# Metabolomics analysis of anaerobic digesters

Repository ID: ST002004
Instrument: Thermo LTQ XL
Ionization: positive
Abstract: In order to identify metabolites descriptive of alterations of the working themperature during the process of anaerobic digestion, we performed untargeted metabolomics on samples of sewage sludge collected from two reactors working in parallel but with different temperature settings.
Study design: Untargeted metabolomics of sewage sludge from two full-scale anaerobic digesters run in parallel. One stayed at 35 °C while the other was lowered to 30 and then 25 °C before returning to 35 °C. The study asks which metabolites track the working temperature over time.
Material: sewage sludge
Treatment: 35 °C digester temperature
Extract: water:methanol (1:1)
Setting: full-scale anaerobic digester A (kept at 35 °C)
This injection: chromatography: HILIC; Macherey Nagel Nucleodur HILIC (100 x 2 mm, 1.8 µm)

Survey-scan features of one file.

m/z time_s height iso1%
247.144 472 2.2e4 -
501.785 472 1.8e4 -
370.179 472 1.7e4 -
111.091 472 1.3e4 -
232.190 472 1.2e4 -
165.115 472 1.1e4 -
344.254 473 2.5e4 -
164.098 473 1.3e4 -
286.108 474 3.0e4 -
389.713 474 2.4e4 -
286.122 474 1.9e4 -
370.735 474 1.4e4 -
64.015 475 2.1e5 -
502.372 475 1.0e4 -
189.032 475 9.8e3 -
380.251 475 8.3e3 -
192.141 476 5.0e4 -
325.072 476 1.8e4 -
358.368 476 1.5e4 -
180.978 476 1.1e4 -
251.069 476 8.4e3 -
165.109 477 2.5e5 -
326.067 477 1.5e4 -
104.992 477 1.1e4 -
146.094 478 1.7e4 -
609.175 478 1.4e4 -
160.108 478 9.6e3 -
243.287 478 9.3e3 -
401.262 478 8.3e4 55
288.117 478 2.1e4 -
286.106 478 1.7e4 -
392.748 478 1.7e4 -
146.099 478 1.2e4 -
309.098 478 1.2e4 -
397.711 478 1.2e4 -
83.060 478 1.0e4 -
422.190 478 1.0e4 -
398.002 478 8.0e3 -
411.726 479 4.4e4 34
263.142 479 3.5e4 -
784.490 479 1.7e4 -
366.202 479 1.3e4 -
756.459 479 1.2e4 -
329.152 479 1.0e4 -
207.159 481 1.3e4 -
455.348 481 8.3e3 -
74.096 482 1.2e5 -
387.246 482 2.2e4 -
289.113 482 1.3e4 -
171.068 482 8.8e3 -
378.321 482 8.0e3 -
164.106 483 5.5e4 -
267.170 483 2.4e4 -
180.138 483 1.8e4 -
472.316 484 2.7e5 40
245.186 484 2.6e5 10
433.739 484 3.4e4 38
483.312 484 1.3e4 -
267.133 484 1.1e4 -
164.122 484 1.1e4 -
425.752 484 8.2e3 -
453.342 485 2.0e5 45
473.318 485 3.0e4 29
178.122 485 1.9e4 -
400.254 485 1.3e4 -
444.204 485 1.2e4 -
423.274 486 9.9e4 32
414.760 486 2.0e4 -
164.101 486 1.5e4 -
334.273 486 1.5e4 -
475.324 486 1.5e4 67
483.813 486 1.5e4 -
325.072 486 1.4e4 -
391.284 486 1.2e4 -
777.389 486 9.5e3 -
436.216 486 8.9e3 -
455.752 486 3.2e4 -
253.085 486 1.9e4 -
464.334 486 1.5e4 -
60.044 487 3.6e5 -
165.109 487 2.4e5 6
409.259 487 3.6e4 -
138.091 487 3.1e4 -
164.118 487 1.4e4 -
415.291 487 1.2e4 -
225.134 488 9.8e3 -
445.288 489 7.1e4 52
198.185 489 3.0e4 -
295.165 489 2.4e4 -
131.162 489 1.0e4 -
164.113 490 7.0e4 -
456.253 490 1.6e4 -
114.091 490 1.6e4 -
100.112 490 1.3e4 -
107.055 490 9.3e3 -
281.149 490 8.2e3 -
268.103 491 2.3e4 -
309.180 491 2.0e4 -
643.450 491 1.0e4 -
434.791 491 9.9e3 -
164.107 492 6.5e4 -
109.075 492 1.8e4 -
442.239 492 1.2e4 -
420.225 492 8.5e3 -
202.180 493 3.9e4 -
164.116 493 2.7e4 -
101.072 493 1.7e4 -
164.079 493 1.6e4 -
288.118 493 1.6e4 -
326.068 493 1.2e4 -
355.024 493 9.8e3 -
473.320 493 8.5e3 -
316.223 494 1.9e4 -
409.760 494 1.8e4 -
446.339 494 1.2e4 -
614.428 494 1.0e4 -
118.086 495 6.6e4 -
192.141 495 5.6e4 -
330.239 495 1.8e4 -
346.233 495 1.6e4 -
478.267 495 1.4e4 49
422.266 495 1.3e4 -
422.769 495 1.2e4 -
64.015 495 2.9e5 -
333.042 495 1.4e5 -
350.068 495 6.1e4 -
136.940 495 3.6e4 -
237.123 495 2.0e4 -
453.288 495 1.7e4 -
419.723 495 1.5e4 -
302.305 495 1.2e4 -
458.296 495 1.1e4 -
419.276 495 9.0e3 -
441.737 496 2.0e4 -
199.180 496 1.7e4 -
436.773 496 9.2e3 -
441.306 496 8.9e3 -
350.207 496 8.5e3 -
467.300 497 8.2e4 46
164.140 497 1.5e4 -
585.407 497 1.3e4 -
449.216 497 1.1e4 -
164.106 498 7.7e4 -
464.252 498 1.1e4 -
488.231 498 8.7e3 -
81.044 498 8.0e3 -
165.109 499 3.0e5 6
477.766 499 3.1e4 -
286.106 499 2.0e4 -
627.432 499 9.1e3 -
60.044 500 3.3e5 -
431.272 500 3.5e4 63
370.998 500 1.8e4 -
556.386 500 1.3e4 -
335.038 500 1.3e4 -
649.415 500 1.2e4 -
334.045 500 1.1e4 -
164.122 500 1.1e4 -
489.815 501 3.7e4 41
330.263 501 2.0e4 -
164.140 501 1.6e4 -
243.287 501 8.5e3 -
607.419 501 8.2e3 -
286.123 502 1.9e4 -
685.485 502 1.1e4 -
117.113 502 1.0e4 -
478.269 502 9.1e3 -
513.804 502 7.9e3 -
527.365 503 1.5e4 -
165.115 503 1.1e4 -
431.286 503 9.7e3 -
188.070 503 8.8e3 -
151.096 503 8.1e3 -
200.023 503 2.5e5 -
499.778 503 4.5e4 38
205.097 503 3.6e4 -
263.178 503 1.1e4 -
268.097 504 4.1e4 -
463.749 504 1.7e4 -
444.279 504 1.6e4 -
97.076 504 1.1e4 -
231.170 505 2.2e5 10
489.313 505 8.3e4 -
453.285 505 4.2e4 58
59.061 505 1.5e4 -
272.258 505 1.2e4 -
126.127 505 1.2e4 -
98.975 505 1.2e4 -
164.113 506 7.6e4 -
511.828 506 3.8e4 -
286.120 506 3.0e4 -
286.106 506 2.5e4 -
164.120 506 1.2e4 -
166.116 506 1.0e4 -
104.107 506 9.0e3 -
77.004 506 8.7e3 -
475.298 507 4.9e4 46
521.791 507 3.1e4 78
466.293 507 1.3e4 -
256.964 507 9.5e3 -
